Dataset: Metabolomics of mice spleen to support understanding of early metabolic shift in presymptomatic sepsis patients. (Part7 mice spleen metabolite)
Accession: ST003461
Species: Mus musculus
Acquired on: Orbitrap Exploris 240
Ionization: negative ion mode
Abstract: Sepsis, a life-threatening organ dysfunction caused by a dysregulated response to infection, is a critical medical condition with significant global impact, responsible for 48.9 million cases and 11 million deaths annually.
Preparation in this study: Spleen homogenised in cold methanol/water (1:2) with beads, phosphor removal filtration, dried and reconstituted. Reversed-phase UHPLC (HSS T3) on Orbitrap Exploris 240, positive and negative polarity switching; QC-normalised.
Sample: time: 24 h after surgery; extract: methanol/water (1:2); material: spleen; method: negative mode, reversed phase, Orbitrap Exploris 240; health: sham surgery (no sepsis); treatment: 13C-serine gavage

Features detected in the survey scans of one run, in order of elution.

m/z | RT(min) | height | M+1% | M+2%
469.284 | 10.59 | 1.5e5 | 30 | -
223.901 | 10.61 | 1.3e5 | - | -
142.929 | 10.61 | 5.6e4 | - | -
212.921 | 10.62 | 6.0e4 | - | -
513.311 | 10.71 | 1.0e5 | - | -
219.951 | 10.79 | 1.1e5 | - | -
321.211 | 10.79 | 9.6e4 | - | -
102.934 | 10.79 | 8.4e4 | - | -
349.867 | 10.79 | 6.1e4 | - | -
557.337 | 10.82 | 6.9e4 | - | -
102.934 | 10.85 | 6.7e4 | - | -
462.878 | 10.88 | 9.4e4 | - | -
324.881 | 10.88 | 6.6e4 | - | -
478.777 | 10.88 | 5.7e4 | - | -
102.933 | 10.93 | 7.1e4 | - | -
223.902 | 10.95 | 1.3e5 | - | -
219.951 | 10.95 | 1.3e5 | - | -
174.926 | 10.95 | 7.2e4 | - | -
102.934 | 10.96 | 7.5e4 | - | -
212.921 | 10.98 | 5.8e4 | - | -
102.949 | 11.02 | 3.8e5 | - | -
223.902 | 11.09 | 1.5e5 | - | -
200.859 | 11.11 | 1.3e5 | - | -
175.962 | 11.11 | 6.8e4 | - | -
133.907 | 11.12 | 1.8e5 | - | -
102.934 | 11.14 | 9.1e4 | - | -
219.951 | 11.20 | 1.2e5 | - | -
102.934 | 11.25 | 8.1e4 | - | -
610.810 | 11.26 | 5.5e4 | - | -
223.901 | 11.28 | 1.2e5 | - | -
102.934 | 11.34 | 8.0e4 | - | -
102.934 | 11.40 | 7.7e4 | - | -
223.902 | 11.47 | 1.4e5 | - | -
462.878 | 11.60 | 7.7e4 | - | -
219.951 | 11.62 | 1.0e5 | - | -
223.901 | 11.66 | 1.4e5 | - | -
219.951 | 11.72 | 1.4e5 | - | -
670.030 | 11.73 | 5.9e4 | 57 | 71
680.058 | 11.74 | 1.0e5 | 64 | 33
223.901 | 11.79 | 1.2e5 | - | -
